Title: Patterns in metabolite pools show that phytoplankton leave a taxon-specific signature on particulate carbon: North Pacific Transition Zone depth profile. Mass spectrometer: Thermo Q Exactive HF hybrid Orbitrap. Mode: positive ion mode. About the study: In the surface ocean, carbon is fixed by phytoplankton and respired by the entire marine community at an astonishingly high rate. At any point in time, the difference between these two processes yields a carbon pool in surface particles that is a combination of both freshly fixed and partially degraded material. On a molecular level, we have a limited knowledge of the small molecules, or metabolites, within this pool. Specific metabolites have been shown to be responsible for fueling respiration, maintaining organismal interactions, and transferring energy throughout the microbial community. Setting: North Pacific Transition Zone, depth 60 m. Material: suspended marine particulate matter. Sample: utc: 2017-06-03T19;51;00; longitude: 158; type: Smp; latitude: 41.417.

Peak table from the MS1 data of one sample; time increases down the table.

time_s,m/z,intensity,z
541,385.197,4.2e4,-
541,414.989,4.1e4,-
541,148.039,3.9e4,-
541,117.068,3.4e4,-
541,169.072,3.2e4,-
542,181.031,2.8e5,-
542,110.084,2.5e5,-
542,141.031,2.3e5,-
542,192.062,2.2e5,-
542,97.992,1.6e5,-
542,183.028,6.7e4,-
542,138.027,5.5e4,-
542,109.102,4.8e4,-
542,439.211,4.5e4,-
543,423.183,2.4e5,1
543,137.071,1.2e5,-
543,155.581,5.8e4,-
543,180.113,5.6e4,-
543,220.093,4.2e4,-
543,468.999,4.2e4,-
543,239.021,4.0e4,-
543,161.096,4.0e4,-
543,167.013,3.9e4,-
543,130.106,3.9e4,-
543,183.098,3.8e4,-
543,357.098,3.7e4,-
543,126.111,3.1e4,-
544,327.158,1.5e5,-
544,76.103,8.0e4,-
544,167.154,6.8e4,-
544,165.063,6.8e4,-
544,313.143,6.1e4,-
544,334.202,5.7e4,-
544,279.159,5.1e4,-
544,227.510,5.0e4,-
544,110.080,5.0e4,-
544,239.957,4.5e4,-
544,243.149,4.4e4,-
544,113.084,4.4e4,-
544,292.023,3.6e4,-
544,142.123,3.5e4,-
544,272.970,3.3e4,-
545,180.044,1.7e5,-
545,339.345,1.0e5,-
545,134.081,5.6e4,-
545,90.055,5.5e4,-
545,124.112,5.3e4,-
545,120.096,4.3e4,-
545,105.045,4.0e4,-
545,64.065,3.7e4,-
545,368.992,3.2e4,-
545,257.165,3.2e4,-
545,261.160,3.2e4,-
546,373.094,1.7e5,-
546,142.052,1.1e5,-
546,228.196,8.1e4,-
546,163.075,5.0e4,-
546,131.163,4.4e4,-
547,296.046,2.6e5,-
547,126.041,4.3e4,-
547,279.019,3.5e4,-
547,153.033,7.9e4,-
547,229.118,5.6e4,-
547,128.107,3.8e4,-
547,243.134,3.4e4,-
548,223.977,1.4e5,-
548,196.097,6.3e4,-
548,215.103,5.6e4,-
548,176.082,3.9e4,-
548,302.138,3.7e4,-
548,92.071,3.3e4,-
548,237.959,3.2e4,-
548,204.124,3.1e4,-
549,146.081,2.2e5,-
549,201.039,8.6e4,-
549,126.091,4.6e4,-
549,242.021,4.0e4,-
549,251.985,3.5e4,-
550,144.085,1.5e5,-
550,214.127,5.3e4,-
550,184.133,5.1e4,-
550,190.050,3.6e4,-
551,256.166,3.4e4,-
552,103.051,3.7e4,-
552,154.072,3.5e4,-
553,63.064,2.2e5,1
554,284.099,5.8e4,-
554,85.051,4.3e4,-
554,138.091,3.8e4,-
555,115.060,4.6e4,-
556,198.089,1.9e5,-
556,161.033,6.5e4,-
556,240.023,6.3e4,-
556,130.050,5.6e4,-
556,161.038,4.7e4,-
556,164.118,3.6e4,-
557,156.102,1.8e5,-
557,186.113,9.8e4,-
557,189.087,9.7e4,-
557,192.123,5.3e4,-
557,287.068,3.9e4,-
557,331.094,3.7e4,-
557,183.037,4.8e4,-
557,192.113,3.7e4,-
562,161.136,3.7e4,-
563,122.097,3.4e4,-
564,95.049,3.1e4,-
565,224.128,2.8e5,-
565,131.082,2.6e5,-
565,85.077,2.5e5,-
565,141.066,2.5e5,-
565,145.097,2.3e5,-
565,146.092,2.2e5,-
565,170.092,2.1e5,-
565,158.118,2.1e5,-
565,175.108,2.0e5,-
565,142.098,1.9e5,-
565,89.035,1.9e5,-
565,87.056,1.8e5,-
565,114.066,1.8e5,-
565,154.097,1.7e5,-
565,115.087,1.7e5,-
565,759.014,1.5e5,-
565,173.092,1.5e5,-
565,757.017,1.4e5,-
565,105.066,1.4e5,-
565,85.040,1.2e5,-
565,100.040,1.2e5,-
565,168.113,1.2e5,-
565,99.092,1.1e5,-
565,173.128,1.1e5,-
565,182.094,1.1e5,-
565,144.077,1.1e5,-
565,198.997,1.1e5,-
565,158.081,1.1e5,-
565,103.051,1.1e5,-
565,195.121,1.0e5,-
565,136.062,1.0e5,-
565,115.050,9.8e4,-
565,147.113,9.7e4,-
565,755.019,9.5e4,-
565,88.051,8.5e4,-
565,159.076,8.4e4,-
565,128.071,7.8e4,-
565,150.113,7.0e4,-
565,141.102,6.9e4,-
565,140.118,6.6e4,-
565,137.082,6.6e4,-
565,170.129,6.6e4,-
565,159.113,6.2e4,-
565,114.055,6.1e4,-
565,164.081,6.0e4,-
565,189.123,5.8e4,-
565,212.895,5.0e4,-
565,126.055,4.9e4,-
565,270.148,4.9e4,-
565,169.072,4.8e4,-
565,200.994,4.5e4,-
565,60.056,4.4e4,-
565,182.129,4.4e4,-
565,108.056,4.1e4,-
565,107.049,4.0e4,-
565,202.108,3.9e4,-
565,100.059,3.8e4,-
565,228.069,3.6e4,-
565,220.119,3.4e4,-
566,214.065,2.3e5,1
566,176.092,1.4e5,-
566,323.044,1.2e5,-
566,303.155,6.6e4,-
566,113.035,5.3e4,-
566,172.097,3.7e4,-
567,311.068,1.1e5,-
567,183.037,4.2e4,-
568,122.108,2.3e5,-
568,163.030,3.4e4,-
569,313.065,6.4e4,-
570,134.109,1.2e5,-
570,246.097,6.0e4,-
570,327.201,5.2e4,-
570,131.990,4.1e4,-
570,245.186,4.0e4,-
570,135.102,3.7e4,-
570,105.045,3.6e4,-
571,161.092,1.4e5,-
571,325.041,8.7e4,-
571,132.182,6.1e4,-
571,144.066,5.5e4,-
571,227.512,4.3e4,-
571,132.022,3.6e4,-
572,447.692,4.6e4,-
573,249.185,4.8e4,-
573,161.063,4.2e4,-
573,177.058,3.6e4,-
574,408.175,7.5e4,-
575,91.055,1.0e5,-
575,161.100,7.4e4,-
576,213.094,1.9e5,-
576,188.147,3.2e4,-
577,95.546,4.0e4,-
577,109.102,3.5e4,-
577,409.179,3.5e4,-
578,115.060,5.3e4,-
578,259.987,5.1e4,-
578,164.082,4.6e4,-
578,161.014,3.7e4,-
578,158.081,3.2e4,-
578,107.049,3.2e4,-
579,167.047,3.6e4,-
580,163.133,5.6e4,-
580,159.076,3.6e4,-
581,182.094,1.2e5,-
581,192.138,7.5e4,-
581,211.300,5.3e4,-
581,200.962,5.2e4,-
581,150.091,3.8e4,-
583,165.055,1.5e5,-
584,172.181,1.7e5,-
584,95.049,3.8e4,-
584,147.044,3.7e4,-
584,279.159,3.5e4,-
585,167.089,1.3e5,-
585,168.961,4.0e4,-
586,136.076,2.1e5,-
586,123.044,7.9e4,-
586,257.990,6.5e4,-
586,62.019,5.6e4,-
586,245.186,3.9e4,-
586,759.013,3.5e4,-
587,135.453,9.8e4,-
587,131.711,7.6e4,-
587,132.495,6.5e4,-
587,119.049,6.1e4,-
587,103.131,2.8e5,-
587,179.073,1.4e5,-
587,189.123,8.0e4,-
587,122.060,3.5e4,-
588,755.096,5.3e4,-
588,274.274,4.7e4,-
588,474.552,3.8e4,-
588,228.196,3.7e4,-
589,151.042,2.4e5,-
589,610.056,4.8e4,-
589,578.274,4.5e4,-
590,190.107,1.9e5,-
590,718.022,1.1e5,-
590,339.345,4.3e4,-
590,505.048,4.2e4,-
590,293.923,3.6e4,-
590,714.029,3.4e4,-
591,227.511,6.5e4,-
591,134.117,4.7e4,-
592,127.050,1.5e5,-
592,356.279,5.9e4,-
592,167.068,4.6e4,-
592,120.066,4.4e4,-
592,301.906,3.6e4,-
593,452.045,3.3e4,-
594,109.040,3.5e4,-
595,145.097,3.8e4,-
595,115.061,3.5e4,-
595,166.053,3.2e4,-
596,600.020,4.3e4,-
597,182.059,1.6e5,-
597,178.072,4.0e4,-
597,720.019,7.2e4,-
597,212.894,4.2e4,-
597,82.538,3.7e4,-
598,155.010,1.1e5,-
598,759.090,4.2e4,-
598,145.076,3.9e4,-
598,90.055,3.6e4,-
599,98.985,5.9e4,-
599,108.081,3.8e4,-
600,154.097,2.8e5,-
600,75.056,2.7e5,-
600,131.082,2.6e5,-
600,118.123,2.5e5,-
600,148.097,2.4e5,-
600,128.082,2.2e5,-
600,141.066,2.2e5,-
600,757.017,2.1e5,-
600,100.051,2.1e5,-
600,144.113,2.1e5,-
600,198.124,2.0e5,-
600,99.092,1.8e5,-
600,151.098,1.8e5,-
600,168.113,1.6e5,-
600,163.098,1.6e5,-
600,170.092,1.5e5,-
600,174.113,1.5e5,-
600,123.092,1.5e5,-
600,150.103,1.4e5,-
600,84.056,1.3e5,-
600,181.109,1.2e5,-
600,105.091,1.1e5,-
600,170.129,1.1e5,-
600,104.107,1.0e5,-
600,193.109,9.8e4,-
600,152.118,9.6e4,-
600,126.077,9.2e4,-
600,90.061,8.9e4,-
600,141.102,8.3e4,-
600,184.108,8.1e4,-
600,168.077,7.5e4,-
600,169.097,7.2e4,-
600,204.124,7.1e4,-
600,164.117,6.8e4,-
600,177.113,6.8e4,-
600,167.154,6.6e4,-
600,140.118,6.3e4,-
600,152.047,6.1e4,-
600,96.056,6.0e4,-
600,155.981,5.0e4,-
600,215.102,4.5e4,-
600,72.045,4.1e4,-
601,184.968,3.5e4,-
602,176.128,1.9e5,-
602,198.965,6.3e4,-
602,286.045,4.1e4,-
602,239.150,3.8e4,-
603,114.055,9.9e4,-
603,664.057,6.7e4,-
603,115.059,6.4e4,-
603,185.034,5.2e4,-
603,91.030,5.1e4,-
603,257.990,4.6e4,-
603,183.084,4.1e4,-
603,176.074,4.1e4,-
603,163.110,4.0e4,-
603,211.978,3.2e4,-
603,105.045,3.2e4,-
604,135.453,8.9e4,-
604,223.063,8.1e4,-
604,163.133,6.2e4,-
604,134.966,5.7e4,-
604,757.092,4.5e4,-
604,88.022,4.3e4,-
604,249.185,3.8e4,-
604,217.107,3.5e4,-
605,179.074,2.4e5,-
605,716.025,7.2e4,-
605,868.083,4.6e4,-
606,134.643,1.5e5,-
606,135.454,1.4e5,-
606,73.029,1.2e5,-
606,120.024,1.1e5,-
606,62.019,1.0e5,-
606,61.011,7.8e4,-
606,95.546,3.8e4,-
606,228.069,3.6e4,-
606,199.181,3.4e4,-
607,144.066,8.2e4,-
607,130.063,4.1e4,-
608,100.040,1.1e5,-
608,488.971,3.5e4,-
609,144.102,1.3e5,-
609,722.016,5.6e4,-
610,87.045,5.7e4,-
610,167.154,4.0e4,-
610,200.962,4.0e4,-
610,738.569,3.7e4,-
611,192.138,3.8e4,-
613,185.128,5.8e4,-
613,261.039,4.4e4,-
613,755.095,4.4e4,-
613,265.929,4.0e4,-
613,134.118,3.7e4,-
613,654.073,3.2e4,-
614,136.022,3.6e4,-
615,152.118,4.0e4,-
615,182.094,3.8e4,-
616,112.076,3.4e4,-
617,325.041,7.7e4,-
617,225.207,5.8e4,-
618,229.122,6.7e4,-
618,287.068,4.8e4,-
618,227.148,4.5e4,-
618,335.128,4.1e4,-
618,868.081,4.0e4,-
618,72.045,3.4e4,-
618,323.044,1.0e5,-
618,577.562,5.1e4,-
618,313.065,4.9e4,-
618,603.016,4.4e4,-
618,185.034,4.2e4,-
618,167.068,3.7e4,-
618,178.041,3.2e4,-
619,246.097,2.2e5,-
619,131.070,2.2e5,-
619,234.077,5.5e4,-
619,270.148,4.8e4,-
619,207.073,4.4e4,-
619,187.108,3.2e4,-
619,124.076,3.2e4,-
620,215.094,2.5e5,-
620,311.068,8.4e4,-
620,211.300,6.9e4,-
620,212.895,6.1e4,-
620,423.183,4.4e4,-
